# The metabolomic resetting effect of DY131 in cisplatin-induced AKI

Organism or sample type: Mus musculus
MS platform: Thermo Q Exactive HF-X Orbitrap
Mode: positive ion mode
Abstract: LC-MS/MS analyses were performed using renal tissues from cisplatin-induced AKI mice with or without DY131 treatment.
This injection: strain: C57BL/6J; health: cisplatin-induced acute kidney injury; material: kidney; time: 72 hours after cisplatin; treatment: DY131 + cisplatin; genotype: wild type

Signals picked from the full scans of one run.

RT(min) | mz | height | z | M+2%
0.83 | 88.1 | 1.9e5 | - | -
0.85 | 325.2 | 3.2e5 | - | -
0.85 | 116.1 | 1.8e5 | - | -
0.85 | 233.1 | 1.6e5 | - | -
0.85 | 129.1 | 8.9e4 | - | -
0.86 | 158.1 | 1.7e5 | - | -
0.88 | 109.1 | 3.6e5 | - | -
0.88 | 142.1 | 1.1e5 | - | -
0.89 | 169.1 | 1.5e5 | - | -
0.89 | 356.4 | 1.3e5 | - | -
0.89 | 86.1 | 1.1e5 | - | -
0.91 | 84.1 | 4.9e4 | - | -
0.92 | 771.6 | 3.2e5 | - | -
0.92 | 726.5 | 1.9e5 | - | -
0.92 | 138.1 | 1.6e5 | - | -
0.94 | 757.6 | 3.6e5 | - | -
0.94 | 625.5 | 1.4e5 | - | -
0.94 | 718.6 | 1.2e5 | - | -
0.94 | 98.1 | 1.1e5 | - | -
0.94 | 100.1 | 9.2e4 | - | -
0.96 | 89.1 | 2.7e5 | - | -
0.96 | 295.1 | 2.5e5 | - | -
0.97 | 208.2 | 4.0e5 | - | -
0.99 | 282.3 | 2.9e5 | - | -
0.99 | 627.5 | 2.5e5 | - | -
0.99 | 74.0 | 1.6e5 | - | -
1.02 | 599.5 | 2.2e5 | - | -
1.03 | 575.5 | 3.9e5 | - | -
1.03 | 603.5 | 3.0e5 | - | -
1.03 | 304.3 | 1.8e5 | - | -
1.06 | 344.2 | 3.1e5 | - | -
1.06 | 99.1 | 1.5e5 | - | -
1.08 | 140.1 | 2.8e5 | - | -
1.11 | 773.5 | 3.3e5 | - | -
1.12 | 256.3 | 2.2e5 | - | -
1.14 | 132.1 | 1.5e5 | - | -
1.14 | 143.1 | 1.1e5 | - | -
1.14 | 181.0 | 8.5e4 | - | -
1.15 | 718.6 | 1.1e5 | - | -
1.15 | 245.1 | 1.0e5 | - | -
1.17 | 878.6 | 2.1e5 | - | -
1.17 | 182.2 | 8.1e4 | - | -
1.18 | 82.0 | 1.1e5 | - | -
1.20 | 99.1 | 1.3e5 | - | -
1.21 | 327.2 | 1.0e5 | - | -
1.21 | 154.1 | 5.7e4 | - | -
1.23 | 720.6 | 6.9e4 | - | -
1.24 | 288.2 | 6.0e4 | - | -
1.26 | 97.0 | 3.6e5 | - | -
1.26 | 90.1 | 1.1e5 | - | -
1.26 | 142.1 | 8.5e4 | - | -
1.27 | 191.1 | 1.2e5 | - | -
1.29 | 388.3 | 3.5e5 | 1 | -
1.29 | 86.1 | 3.5e5 | - | -
1.29 | 129.1 | 2.1e5 | - | -
1.30 | 371.2 | 7.7e4 | - | -
1.32 | 858.6 | 9.2e4 | - | -
1.32 | 194.2 | 8.1e4 | - | -
1.32 | 692.4 | 7.0e4 | - | -
1.33 | 805.6 | 3.4e5 | - | -
1.33 | 206.1 | 2.0e5 | - | -
1.33 | 175.1 | 6.7e4 | - | -
1.35 | 99.1 | 1.3e5 | - | -
1.35 | 860.6 | 7.8e4 | - | -
1.36 | 301.3 | 2.7e5 | - | -
1.36 | 127.1 | 1.2e5 | - | -
1.38 | 432.3 | 3.4e5 | - | -
1.38 | 390.3 | 1.6e5 | - | -
1.38 | 599.5 | 8.5e4 | - | -
1.38 | 162.1 | 8.0e4 | - | -
1.39 | 756.6 | 3.7e5 | - | -
1.39 | 652.4 | 1.4e5 | - | -
1.39 | 252.3 | 1.2e5 | - | -
1.41 | 177.1 | 2.6e5 | - | -
1.41 | 560.3 | 9.5e4 | - | -
1.42 | 100.1 | 8.8e4 | - | -
1.45 | 696.4 | 9.0e4 | - | -
1.47 | 142.1 | 1.1e5 | - | -
1.47 | 199.2 | 7.4e4 | - | -
1.48 | 385.3 | 2.1e5 | - | -
1.48 | 702.5 | 8.1e4 | - | -
1.50 | 476.3 | 3.6e5 | 1 | -
1.50 | 80.1 | 6.2e4 | - | -
1.51 | 144.1 | 3.2e5 | - | -
1.51 | 141.1 | 2.2e5 | - | -
1.51 | 399.2 | 8.6e4 | - | -
1.54 | 85.1 | 1.6e5 | - | -
1.56 | 84.1 | 1.6e5 | - | -
1.56 | 224.1 | 1.1e5 | - | -
1.56 | 604.4 | 8.9e4 | - | -
1.56 | 187.1 | 7.1e4 | - | -
1.57 | 97.0 | 3.2e5 | - | -
1.57 | 162.1 | 1.4e5 | - | -
1.59 | 83.1 | 3.5e5 | - | -
1.59 | 212.2 | 9.0e4 | - | -
1.60 | 520.3 | 3.6e5 | 1 | -
1.63 | 99.1 | 2.6e5 | - | -
1.63 | 838.6 | 1.4e5 | - | -
1.65 | 109.1 | 1.0e5 | - | -
1.65 | 151.1 | 9.4e4 | - | -
